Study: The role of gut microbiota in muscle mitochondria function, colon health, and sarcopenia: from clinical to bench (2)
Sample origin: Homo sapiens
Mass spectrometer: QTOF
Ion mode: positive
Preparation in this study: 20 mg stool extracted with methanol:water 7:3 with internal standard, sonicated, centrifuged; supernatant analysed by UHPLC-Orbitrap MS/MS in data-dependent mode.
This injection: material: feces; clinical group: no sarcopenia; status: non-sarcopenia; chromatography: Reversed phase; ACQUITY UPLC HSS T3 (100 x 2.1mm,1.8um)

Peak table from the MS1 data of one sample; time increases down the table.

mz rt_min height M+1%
242.126 2.41 9.2e2 -
168.113 2.41 8.8e2 -
243.133 2.41 4.9e2 -
172.989 2.41 3.8e2 -
308.160 2.41 2.7e2 -
317.207 2.42 1.4e3 -
222.086 2.42 6.6e2 -
152.071 2.42 6.0e2 -
297.180 2.42 4.7e2 -
194.118 2.42 4.6e2 -
227.102 2.42 4.2e2 -
195.102 2.42 4.2e2 -
91.055 2.42 3.8e2 -
56.966 2.42 3.5e2 -
233.149 2.43 6.1e2 -
118.066 2.43 4.1e2 -
253.105 2.43 3.5e2 -
141.008 2.43 3.4e2 -
114.092 2.43 3.1e2 -
263.140 2.44 9.8e2 -
247.108 2.44 7.8e2 -
430.227 2.44 5.9e2 -
435.183 2.44 3.6e2 -
97.065 2.44 3.3e2 -
223.144 2.45 5.0e2 -
99.044 2.45 4.4e2 -
206.117 2.45 3.6e2 -
349.186 2.45 3.2e2 -
320.160 2.45 4.8e2 -
187.087 2.45 4.0e2 -
197.118 2.45 3.4e2 -
239.103 2.46 1.1e3 -
306.170 2.46 4.8e2 -
218.175 2.46 4.3e2 -
268.163 2.47 1.0e3 -
181.072 2.47 8.1e2 -
144.048 2.47 6.6e2 -
345.131 2.47 3.4e2 -
209.138 2.48 1.1e3 -
311.164 2.48 4.1e2 -
